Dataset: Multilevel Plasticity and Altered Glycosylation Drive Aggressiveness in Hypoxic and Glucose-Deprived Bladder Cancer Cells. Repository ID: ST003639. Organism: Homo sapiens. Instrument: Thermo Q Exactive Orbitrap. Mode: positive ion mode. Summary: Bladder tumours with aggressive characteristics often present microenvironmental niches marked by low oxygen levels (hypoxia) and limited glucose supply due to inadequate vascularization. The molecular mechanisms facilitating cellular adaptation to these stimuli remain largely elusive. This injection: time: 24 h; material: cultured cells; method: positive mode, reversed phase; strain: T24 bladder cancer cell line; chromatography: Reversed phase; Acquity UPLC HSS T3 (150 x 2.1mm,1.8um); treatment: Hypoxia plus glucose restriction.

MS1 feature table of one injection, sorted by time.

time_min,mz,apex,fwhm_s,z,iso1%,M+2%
6.72,136.0172,1.3e5,26,-,-,-
6.72,138.0912,6.3e4,31,-,-,-
6.72,211.1692,5.9e4,8,-,-,-
6.72,90.5494,4.8e4,19,-,-,-
6.74,228.1958,6.5e4,14,-,-,-
6.76,340.3209,3.1e5,9,1,21,-
6.76,198.1853,1.3e5,9,-,-,-
6.76,610.1832,5.9e4,33,-,-,-
6.76,231.9710,5.3e4,12,-,-,-
6.78,103.0394,1.4e5,108,-,-,-
6.78,328.3207,8.6e4,12,-,-,-
6.78,136.0045,7.9e4,6,-,-,-
6.78,129.1275,6.5e4,45,-,-,-
6.78,167.0702,6.4e4,27,-,-,-
6.78,166.0645,6.3e4,33,-,-,-
6.78,84.1019,4.9e4,15,-,-,-
6.78,165.0510,4.8e4,13,-,-,-
6.78,154.1227,4.6e4,9,-,-,-
6.81,213.1849,6.5e4,44,-,-,-
6.81,357.3555,6.2e4,10,-,-,-
6.81,160.9870,4.4e4,10,-,-,-
6.83,417.8466,7.5e4,23,-,-,-
6.83,401.8739,6.9e4,39,-,-,-
6.83,223.1692,6.3e4,26,-,-,-
6.83,206.1176,5.7e4,32,-,-,-
6.85,412.3418,3.2e5,9,1,27,-
6.85,400.3778,6.9e4,14,-,-,-
6.85,102.0308,6.0e4,54,-,-,-
6.85,263.2004,6.0e4,6,-,-,-
6.87,95.0444,3.1e5,298,-,-,-
6.87,117.9598,9.5e4,312,-,-,-
6.87,139.0753,7.9e4,136,-,-,-
6.87,113.9701,7.8e4,10,-,-,-
6.87,127.9825,6.7e4,83,-,-,-
6.87,229.8930,5.7e4,10,-,-,-
6.89,356.3521,2.2e5,17,-,-,-
6.89,263.1675,1.2e5,7,-,-,-
6.89,98.5157,1.1e5,113,-,-,-
6.89,407.7558,1.1e5,107,-,-,-
6.89,452.2771,7.7e4,7,-,-,-
6.89,260.9243,7.1e4,32,-,-,-
6.89,302.9137,5.9e4,31,-,-,-
6.91,474.3577,3.2e5,8,1,35,-
6.91,311.9459,2.4e5,186,-,-,-
6.91,110.0235,2.4e5,225,-,-,-
6.91,257.0993,1.0e5,19,-,-,-
6.91,272.9341,6.9e4,22,-,-,-
6.91,148.9769,6.9e4,12,-,-,-
6.91,125.9911,5.6e4,18,-,-,-
6.94,205.1588,8.6e4,26,-,-,-
6.94,111.0099,6.4e4,88,-,-,-
6.94,209.1901,4.6e4,10,-,-,-
6.94,131.0857,4.3e4,22,-,-,-
6.96,494.3238,2.6e5,10,1,30,-
6.96,191.1794,1.2e5,13,-,-,-
6.96,244.2270,8.3e4,9,-,-,-
6.96,127.9540,6.7e4,83,-,-,-
6.98,99.0142,2.3e5,32,-,-,-
6.98,219.1128,1.0e5,18,-,-,-
6.98,140.0213,9.0e4,183,-,-,-
6.98,274.6250,8.4e4,6,-,-,-
6.98,154.4858,7.7e4,40,-,-,-
6.98,192.0619,6.0e4,48,-,-,-
7.00,266.6391,1.5e5,10,-,-,-
7.00,136.0283,1.3e5,14,-,-,-
7.00,136.0375,8.7e4,15,-,-,-
7.00,306.2636,8.5e4,8,-,-,-
7.00,151.1481,5.4e4,5,-,-,-
7.02,450.3575,3.1e5,9,1,34,-
7.02,400.1271,1.3e5,5,-,-,-
7.02,91.0251,7.7e4,52,-,-,-
7.02,110.1049,5.0e4,30,-,-,-
7.04,400.5494,9.5e4,5,-,-,-
7.04,247.5962,7.8e4,10,-,-,-
7.04,169.0089,4.7e4,14,-,-,-
7.04,154.9675,4.5e4,15,-,-,-
7.06,432.2380,1.7e5,8,-,-,-
7.06,227.0827,7.6e4,10,-,-,-
7.06,81.0535,4.6e4,10,-,-,-
7.09,141.9833,1.8e5,211,-,-,-
7.09,168.9805,8.5e4,176,-,-,-
7.09,143.0107,6.4e4,104,-,-,-
7.09,385.9020,5.6e4,24,-,-,-
7.09,162.9736,5.2e4,5,-,-,-
7.11,115.9644,2.2e5,121,-,-,-
7.11,231.1590,8.2e4,6,-,-,-
7.11,155.5048,5.4e4,18,-,-,-
7.11,74.5313,5.1e4,26,-,-,-
7.13,156.9840,1.2e5,250,-,-,-
7.13,136.0045,1.1e5,14,-,-,-
7.13,240.1804,5.4e4,18,-,-,-
7.13,247.2056,4.6e4,9,-,-,-
7.15,135.9804,1.6e5,19,-,-,-
7.15,408.2572,5.9e4,15,-,-,-
7.15,103.9560,5.6e4,35,-,-,-
7.15,154.1227,4.7e4,23,-,-,-
7.15,128.1435,4.0e4,13,-,-,-
7.17,116.0531,6.6e4,8,-,-,-
7.17,168.0103,6.0e4,43,-,-,-
7.17,125.9911,5.7e4,13,-,-,-
7.17,273.9549,4.6e4,13,-,-,-
7.17,480.4562,4.5e4,8,-,-,-
7.19,315.1222,2.1e5,8,-,-,-
7.19,321.1306,1.4e5,5,-,-,-
7.19,332.1489,1.1e5,6,-,-,-
7.19,353.0784,1.0e5,6,-,-,-
7.19,105.0339,8.6e4,78,-,-,-
7.19,203.1795,6.3e4,12,-,-,-
7.19,192.9764,5.3e4,8,-,-,-
7.19,130.0434,4.9e4,10,-,-,-
7.19,321.8989,4.3e4,10,-,-,-
7.21,239.9665,2.3e5,187,-,-,-
7.21,221.1900,7.3e4,22,-,-,-
7.21,109.0765,6.2e4,34,-,-,-
7.23,544.3398,7.2e4,5,-,-,-
7.23,195.1743,6.8e4,36,-,-,-
7.23,447.3467,5.2e4,8,-,-,-
7.23,393.2416,5.1e4,12,-,-,-
7.23,257.9771,4.5e4,8,-,-,-
7.26,393.7403,1.4e5,92,2,42,-
7.26,229.8929,5.5e4,8,-,-,-
7.28,235.2055,4.3e4,13,-,-,-
7.30,208.0394,2.2e5,192,-,-,-
7.30,184.9857,2.1e5,182,-,-,-
7.30,254.2114,1.3e5,10,-,-,-
7.30,331.2476,1.0e5,5,-,-,-
7.30,258.0648,9.4e4,176,-,-,-
7.30,371.7660,9.1e4,81,-,-,-
7.30,371.2403,8.7e4,5,-,-,-
7.30,211.1329,6.8e4,123,-,-,-
7.30,188.1433,5.6e4,21,-,-,-
7.32,259.1668,3.3e5,10,1,16,-
7.32,201.1638,3.0e5,10,-,-,-
7.32,161.1325,2.2e5,34,-,-,-
7.32,275.1407,9.3e4,12,-,-,-
7.32,526.2931,8.7e4,5,-,-,-
7.32,136.0047,7.8e4,18,-,-,-
7.32,159.1168,7.2e4,31,-,-,-
7.32,166.0645,6.7e4,40,-,-,-
7.34,178.1590,1.2e5,9,-,-,-
7.34,154.9966,1.2e5,64,-,-,-
7.34,298.3466,6.8e4,5,-,-,-
7.34,476.3734,6.3e4,5,-,-,-
7.34,162.9736,5.5e4,17,-,-,-
7.34,177.0911,5.4e4,21,-,-,-
7.36,502.2927,1.5e5,6,-,-,-
7.36,138.0912,5.2e4,16,-,-,-
7.39,293.1534,3.0e5,9,-,-,-
7.39,273.1694,2.2e5,8,-,-,-
7.39,354.2847,1.6e5,9,-,-,-
7.39,308.1288,1.5e5,6,-,-,-
7.39,290.1960,1.2e5,5,-,-,-
7.39,252.1270,1.1e5,5,-,-,-
7.39,295.1518,1.1e5,8,-,-,-
7.39,520.3396,1.1e5,6,-,-,-
7.39,250.1292,1.1e5,8,-,-,-
7.39,297.0823,9.1e4,5,-,-,-
7.39,277.1760,8.1e4,6,-,-,-
7.39,180.0444,7.7e4,126,-,-,-
7.39,382.0849,5.6e4,5,-,-,-
7.41,223.0636,1.4e5,8,-,-,-
7.41,544.3395,1.3e5,7,-,-,-
7.41,204.0002,6.6e4,57,-,-,-
7.41,383.7890,5.8e4,27,-,-,-
7.43,136.0173,1.5e5,25,-,-,-
7.43,446.4202,8.2e4,5,-,-,-
7.43,102.0379,6.0e4,29,-,-,-
7.43,100.5105,5.0e4,30,-,-,-
7.45,466.3291,1.4e5,9,-,-,-
7.47,253.1797,3.2e5,9,-,-,-
7.47,314.3416,1.0e5,8,-,-,-
7.47,155.0010,9.9e4,37,-,-,-
7.47,197.1173,6.8e4,8,-,-,-
7.47,140.9957,6.3e4,139,-,-,-
7.47,195.1743,4.9e4,7,-,-,-
7.49,277.2373,2.3e5,9,-,-,-
7.49,294.2639,2.1e5,8,-,-,-
7.49,158.9861,1.1e5,202,-,-,-
7.49,125.9913,5.2e4,13,-,-,-
7.49,329.9328,4.7e4,13,-,-,-
7.49,205.1589,4.6e4,12,-,-,-
7.49,81.0535,4.5e4,8,-,-,-
7.52,136.0140,3.2e5,8,-,-,-
7.52,136.0320,3.0e5,12,-,-,-
7.52,371.2644,1.7e5,88,-,-,-
7.52,452.3733,1.6e5,9,-,-,-
7.52,125.9781,1.3e5,39,-,-,-
7.52,123.0487,9.4e4,78,-,-,-
7.52,90.5215,8.5e4,50,-,-,-
7.52,110.0138,7.6e4,29,-,-,-
7.52,167.1431,6.6e4,67,-,-,-
7.52,79.0186,6.3e4,18,-,-,-
7.52,112.9605,5.2e4,9,-,-,-
7.52,108.0448,5.1e4,75,-,-,-
7.52,124.0760,4.9e4,66,-,-,-
7.54,154.9785,9.4e4,38,-,-,-
7.54,148.9765,4.4e4,14,-,-,-
7.56,437.1933,1.4e5,8,-,-,-
7.56,125.9937,1.3e5,21,-,-,-
7.56,189.1103,5.5e4,43,-,-,-
